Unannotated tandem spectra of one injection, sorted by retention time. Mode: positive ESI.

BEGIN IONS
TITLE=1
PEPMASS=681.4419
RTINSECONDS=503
123.0426 57
156.0355 47
157.1164 49
189.0900 59
204.1525 46
209.0774 46
251.1439 59
286.1185 50
287.1681 47
293.1754 100
321.2355 47
329.1567 48
334.1951 46
351.2189 74
377.1741 49
377.2454 46
400.4045 50
401.2164 46
485.2464 57
516.3455 66
522.4009 59
551.3834 47
605.3521 66
651.4206 49
653.2761 59
678.4019 70
678.5031 49
679.4625 61
END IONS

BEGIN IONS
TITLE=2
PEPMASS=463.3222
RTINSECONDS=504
115.0726 35
131.9992 31
140.9924 38
156.0779 31
179.0992 34
186.1296 34
191.1089 54
207.0567 31
208.0558 32
209.9405 35
221.0810 31
234.1170 31
269.1215 33
294.3085 32
295.1920 38
307.1006 35
307.2262 42
317.1748 33
331.2185 32
351.1497 38
351.1797 58
351.2192 34
384.3398 36
403.2295 40
403.3108 54
417.2661 33
461.3311 79
461.3584 100
END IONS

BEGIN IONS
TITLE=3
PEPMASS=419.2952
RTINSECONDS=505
135.1112 20
167.0278 17
190.1097 20
191.1072 17
218.0459 18
228.1740 16
239.0888 17
263.1175 15
273.1789 20
286.3073 16
303.1754 16
309.1304 16
313.2006 19
331.2109 31
333.3191 16
339.1585 16
341.1664 16
358.2342 24
371.2235 100
372.2270 26
375.1555 16
389.1032 16
389.2408 41
411.2827 20
417.2191 18
417.2712 25
417.2989 33
417.3352 19
END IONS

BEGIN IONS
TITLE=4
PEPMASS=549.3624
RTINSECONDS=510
181.0785 14
189.0547 16
225.0742 22
245.1154 16
251.1235 25
262.1487 16
265.0686 15
276.1584 21
291.2591 17
304.1501 27
306.1703 16
361.1599 15
377.1937 39
378.2307 19
379.2346 21
417.2583 16
419.1961 18
434.2422 15
437.2150 33
438.2358 20
469.3243 15
477.2721 25
487.3012 22
489.3178 100
546.3859 20
546.4832 22
546.8787 17
547.3844 22
END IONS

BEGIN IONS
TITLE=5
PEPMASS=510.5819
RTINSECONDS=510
123.1257 30
135.1187 35
139.0698 32
162.9757 28
176.1047 47
197.0073 29
220.1344 55
237.0406 28
248.1269 100
249.1286 55
252.1357 29
253.1639 36
254.2858 36
263.1232 31
270.3147 34
275.1927 29
282.3167 62
283.3147 28
291.1403 32
310.1674 28
349.2243 34
377.2506 53
378.2424 30
422.2535 29
492.5420 82
493.5535 36
507.3290 44
508.3269 29
END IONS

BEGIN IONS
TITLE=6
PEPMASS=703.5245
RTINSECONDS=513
157.0591 21
177.0937 15
184.0764 22
214.1369 15
216.9304 16
251.0652 15
305.1677 25
317.2243 15
319.1450 22
319.2255 21
321.1678 17
321.2463 21
331.2111 14
349.1533 16
352.2170 14
365.7584 15
371.2222 100
372.2292 19
373.2648 17
377.2451 20
378.2611 19
389.2366 23
423.1942 15
423.3498 17
700.4944 24
701.4481 22
701.5336 15
701.9548 16
END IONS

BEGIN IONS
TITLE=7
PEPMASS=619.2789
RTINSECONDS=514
55.9541 22
124.0414 23
179.0669 22
215.1222 24
234.1652 23
235.1318 46
237.1062 22
280.2002 24
310.0473 23
334.2129 22
376.2108 22
400.1929 25
450.3273 27
465.8370 22
515.2554 23
515.3113 41
530.3273 28
543.2447 22
558.3798 26
559.2406 27
560.3501 26
563.3453 100
564.3419 45
587.2198 33
603.3965 24
615.3973 25
617.4424 63
617.4518 31
END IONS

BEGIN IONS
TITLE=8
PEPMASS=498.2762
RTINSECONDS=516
141.0887 47
155.0619 46
184.0681 48
211.0831 49
219.0548 54
226.9468 79
238.1132 46
245.1579 53
254.1834 51
264.1641 48
266.1118 100
299.8839 50
301.1295 51
305.2188 60
313.1569 48
323.1493 55
333.2668 49
341.1791 65
347.1409 49
349.1371 51
351.2863 55
361.1729 60
431.3509 58
453.2266 68
495.2487 82
495.5696 72
496.2921 87
496.3336 83
END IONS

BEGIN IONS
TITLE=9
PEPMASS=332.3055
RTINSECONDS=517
90.9611 12
109.0989 61
121.0995 88
122.0960 69
123.1119 96
131.9622 96
135.0761 63
135.1135 90
149.0906 100
163.1123 45
183.0813 65
183.8739 59
205.0544 61
232.1955 80
233.0910 73
235.0643 55
245.1830 55
247.1284 69
284.2960 75
287.1489 82
316.2882 57
317.2836 53
END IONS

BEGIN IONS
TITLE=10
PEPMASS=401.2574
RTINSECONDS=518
97.0645 22
109.0492 19
109.1009 100
111.1187 22
121.1063 24
124.9942 21
135.0748 23
138.0581 28
153.0687 20
159.0708 25
165.1243 22
177.0591 23
179.0696 21
187.1136 23
189.0488 25
233.1674 29
261.1440 19
269.1896 20
271.1164 19
287.3012 24
289.1698 23
296.3040 28
301.2131 21
325.3076 19
362.1243 31
366.2568 20
373.1798 20
377.2008 21
END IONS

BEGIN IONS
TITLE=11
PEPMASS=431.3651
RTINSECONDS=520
98.9759 65
105.0686 74
125.1033 100
155.1070 69
158.9679 65
167.0327 65
185.1287 66
198.0111 71
223.1330 66
254.9685 81
263.0596 66
263.1533 71
269.2125 77
279.1120 71
298.1845 65
310.1107 63
319.1483 63
319.1874 61
320.1874 71
329.1421 69
329.2505 73
338.1179 68
341.3425 63
361.2008 74
371.1603 65
381.2124 76
429.2241 71
429.3125 68
END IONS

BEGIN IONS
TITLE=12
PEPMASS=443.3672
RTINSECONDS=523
98.9779 13
135.0501 16
137.0997 15
147.0831 14
158.9730 14
165.0528 16
169.1255 15
181.0782 14
191.0905 13
195.0619 13
207.1322 19
213.1710 12
217.1209 14
219.1345 13
245.2335 15
261.1361 13
279.1254 15
280.2971 15
287.0248 16
291.2621 12
357.2288 12
362.2003 12
369.3221 14
374.1727 12
415.2841 12
441.2049 12
441.2602 13
441.3553 100
END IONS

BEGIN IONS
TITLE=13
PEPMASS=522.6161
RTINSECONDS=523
97.0998 67
107.9666 64
111.0831 79
133.0576 61
145.9749 80
149.0983 90
153.0540 73
164.1132 61
165.1270 67
175.1575 63
191.1070 67
221.1426 73
221.1959 63
239.0855 63
239.2518 80
263.1308 63
263.2438 69
265.1428 67
285.0489 70
303.2658 63
364.1955 71
373.3109 70
405.1819 79
422.2570 71
430.3567 83
479.2706 100
481.2380 93
481.3391 77
END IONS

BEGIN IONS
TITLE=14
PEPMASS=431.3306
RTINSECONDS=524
123.1188 73
133.0989 73
158.9637 67
169.0814 60
176.0462 70
189.0845 73
203.1837 83
226.9517 67
226.9787 68
233.1735 62
237.1444 60
249.0726 71
249.1072 63
251.0870 78
275.1569 76
293.1346 70
307.1944 83
347.2588 63
359.2440 70
363.2025 67
365.2406 89
366.2950 60
383.2046 70
385.2177 65
387.2126 65
413.2543 78
413.3020 71
429.3008 100
END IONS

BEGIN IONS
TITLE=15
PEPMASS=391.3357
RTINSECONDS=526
107.0507 16
119.0859 21
120.9991 17
123.0371 21
123.0810 34
149.0227 38
151.1476 21
175.1495 17
177.0883 17
179.1429 30
189.1666 24
193.0820 16
198.1315 23
233.0854 20
249.1040 18
249.1637 17
277.1337 20
277.1602 21
303.2373 23
315.1571 16
335.2567 25
344.9705 21
347.2254 18
363.1818 16
375.3169 19
389.1890 24
389.2462 100
389.3191 30
END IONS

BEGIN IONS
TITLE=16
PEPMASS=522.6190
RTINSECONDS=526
104.1099 84
111.0054 79
119.0844 76
127.1082 71
127.1463 63
133.0851 65
137.0381 60
165.0553 65
219.2080 62
225.8018 63
243.1185 68
247.1446 60
279.2317 90
284.0046 68
284.6893 75
305.1744 68
308.1999 68
320.1874 75
349.1902 76
349.2459 71
392.8571 75
405.1657 63
416.3432 68
458.3074 72
481.3170 62
505.3419 69
520.3533 100
520.8459 66
END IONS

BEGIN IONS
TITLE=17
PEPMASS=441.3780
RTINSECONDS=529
97.0586 64
100.0440 88
104.9951 84
107.0836 64
109.1012 77
111.0431 70
123.0765 59
135.1180 64
136.0519 78
136.1146 58
137.0614 84
137.1297 74
178.1652 59
182.0516 67
193.2009 74
205.0776 75
209.1478 58
211.0287 70
238.1230 70
277.1734 62
343.2941 61
361.3104 59
401.2342 100
401.2768 71
402.2455 59
405.2336 62
419.1051 64
439.3628 67
END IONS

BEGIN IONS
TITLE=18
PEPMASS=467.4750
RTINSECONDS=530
100.0839 36
107.0829 43
114.0924 44
121.0961 56
127.0879 29
128.1064 29
132.0973 30
163.1466 32
181.1183 30
192.1428 56
208.1697 66
210.1865 80
215.1135 30
239.2076 49
240.2721 32
243.2798 30
280.3011 61
308.3272 30
312.8680 34
322.2241 31
406.4337 71
422.1912 37
422.4315 38
432.4086 54
433.4183 53
449.4516 96
450.4419 100
451.4502 34
END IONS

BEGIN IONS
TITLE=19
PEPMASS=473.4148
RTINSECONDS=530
121.0603 62
125.0988 62
213.0924 70
223.0288 67
241.1085 73
251.0365 70
265.1782 60
277.0640 67
286.1115 60
289.1360 62
291.1498 63
293.1092 63
294.9419 60
319.1802 62
320.1125 62
325.8283 78
333.1006 68
348.1049 84
368.9127 65
372.1885 68
411.2215 78
414.3473 65
435.2880 65
442.2587 65
471.2051 65
471.2487 63
471.2861 100
471.3437 81
END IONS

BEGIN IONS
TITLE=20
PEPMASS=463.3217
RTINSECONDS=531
107.9692 57
109.1055 52
139.0564 61
149.0547 53
180.1770 53
215.0818 55
240.2042 54
247.1043 59
248.1755 72
249.1044 92
261.1074 54
293.1609 63
351.1770 98
353.2041 71
375.3263 58
376.2550 57
379.2531 57
389.2506 57
390.2702 65
399.3621 59
417.6932 64
431.2164 57
443.3527 53
460.3968 61
461.2735 100
461.3258 87
461.3587 87
461.3736 84
END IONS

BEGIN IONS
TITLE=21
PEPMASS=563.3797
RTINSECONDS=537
150.1113 24
176.2025 26
177.0859 25
179.0709 38
197.0796 66
198.0952 23
208.0990 24
212.1671 35
218.9081 31
226.9622 30
235.1568 27
239.0883 53
249.0732 27
251.1917 24
279.0894 26
299.1862 29
321.1932 26
409.2714 28
451.2320 54
452.1509 26
458.4107 25
461.3687 25
503.3396 31
516.4052 25
560.3954 31
561.3390 44
561.3948 100
561.4407 65
END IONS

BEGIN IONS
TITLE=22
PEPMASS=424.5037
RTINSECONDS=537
114.0905 45
121.0618 100
123.0771 48
125.0991 57
127.1129 65
151.1103 44
163.1511 59
181.0518 48
207.1326 45
213.1394 44
219.1820 47
220.9388 49
225.0732 46
237.1112 52
242.2849 44
256.2037 54
257.2210 56
268.7986 46
269.1837 54
270.2199 52
272.0847 53
272.9719 47
321.3074 47
322.3107 45
327.2462 48
355.4185 55
409.2633 45
421.2686 48
END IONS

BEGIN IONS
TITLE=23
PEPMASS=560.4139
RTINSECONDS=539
111.1332 22
135.0785 17
179.0694 26
180.0696 18
192.1123 18
195.1060 22
197.0784 100
198.0995 20
205.0745 17
223.1505 21
234.1103 18
293.1721 21
334.1618 23
337.7808 18
423.2213 33
446.2452 19
448.2758 39
451.2425 20
471.4079 23
483.3621 23
497.4307 21
503.3293 30
525.3382 21
557.2539 20
557.4158 22
558.2983 27
558.3745 55
558.4492 31
END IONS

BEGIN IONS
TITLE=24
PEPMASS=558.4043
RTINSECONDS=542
102.0968 36
106.0643 34
115.0765 27
173.1346 27
179.0665 51
198.0947 28
212.0647 27
217.1115 29
221.0177 31
235.1314 27
236.1279 69
305.1888 30
334.1215 40
363.2759 31
386.2254 27
446.2436 100
447.2557 31
448.2661 72
448.3395 29
471.3771 27
489.2915 28
497.2350 28
497.3548 27
499.3697 27
500.3643 51
528.8288 29
554.8705 31
555.3947 44
END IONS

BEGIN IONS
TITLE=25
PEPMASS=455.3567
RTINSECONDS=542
102.0626 20
107.0814 16
109.1030 16
113.0951 17
113.9413 19
123.0788 15
134.0302 15
139.0676 16
143.1436 18
153.0548 100
158.9650 17
161.1305 15
171.0667 36
172.1409 19
179.0666 17
184.8901 18
205.1199 16
207.1689 17
225.2215 15
237.1837 19
295.1534 18
295.2012 17
317.2091 15
318.1279 16
352.1562 15
397.2513 16
434.4156 15
453.3347 19
END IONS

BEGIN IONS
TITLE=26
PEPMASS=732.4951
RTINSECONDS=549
163.0133 42
163.1073 41
184.0678 41
210.0842 45
212.0504 53
222.1230 41
258.1434 42
261.1067 41
263.1642 61
264.1321 41
288.1112 49
291.2344 51
306.1736 42
310.3178 46
315.0472 47
362.1732 43
363.1397 67
432.4105 70
447.3628 42
461.3243 47
477.3353 53
480.3301 45
588.0288 46
601.9036 42
651.5566 46
671.4486 72
729.4791 100
730.4566 74
END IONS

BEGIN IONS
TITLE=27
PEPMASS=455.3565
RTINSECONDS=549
52.8944 17
69.8908 15
105.0726 14
107.0568 17
109.1037 15
125.0632 16
126.1584 14
129.0926 16
135.0438 15
136.0449 15
136.1145 17
137.0985 14
150.0913 14
151.0853 14
153.0546 100
162.9879 14
171.0632 26
190.1229 14
215.1233 14
221.1156 13
253.1092 16
271.1260 14
317.2556 14
391.2409 13
394.2268 17
400.2485 14
453.2292 19
453.3082 15
END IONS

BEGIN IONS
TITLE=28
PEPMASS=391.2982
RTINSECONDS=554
109.0995 13
121.0274 9
121.0888 9
121.1042 11
123.0813 8
145.0984 11
149.0224 100
150.0246 14
151.0268 8
181.0862 8
183.7879 11
209.0126 10
245.0183 10
267.0777 8
279.1319 8
279.1606 8
280.1686 13
281.1742 8
291.1804 8
293.1230 9
294.3305 10
331.1794 8
331.2216 14
345.2440 8
361.0419 8
381.1502 8
389.2461 57
389.3029 9
END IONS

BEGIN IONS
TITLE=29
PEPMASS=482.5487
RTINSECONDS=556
166.1646 9
176.1053 27
222.1113 8
226.2505 17
230.2455 10
240.2726 15
243.2883 8
254.2828 92
255.2852 13
258.2777 59
259.2833 11
262.1018 11
268.2917 9
282.3152 23
286.3100 19
301.1394 9
366.4123 8
374.2275 32
387.0367 9
394.2830 8
413.2701 12
464.5194 100
465.5136 14
466.5258 13
479.3565 12
480.2342 13
480.3379 14
480.5142 9
END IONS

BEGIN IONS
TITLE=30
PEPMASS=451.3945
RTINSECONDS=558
113.0616 33
114.0905 100
123.0394 32
138.0934 40
149.0206 33
149.0594 37
150.1281 32
151.1086 32
193.0822 56
195.1008 35
197.0909 35
225.0907 42
233.1129 34
237.0005 38
251.1188 42
281.2077 34
293.0891 35
295.1166 34
311.2475 37
315.1927 40
323.1612 37
339.3489 35
391.2968 33
413.2645 60
448.4906 35
449.1124 41
449.2846 53
449.3849 35
END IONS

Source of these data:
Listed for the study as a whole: Acropora, Porites
Acquired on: maXis
Preparation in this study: Tissue discs extracted in 70% methanol/30% water; Bruker maXis qTOF, water-acetonitrile gradient with 0.1% formic acid, 0.5 ml/min, positive mode data-dependent MS/MS.
Sample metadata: transect sample: A; material: coral or algae tissue disc; method: maXis qTOF positive mode; extract: 70% methanol; setting: Starbuck island
Title: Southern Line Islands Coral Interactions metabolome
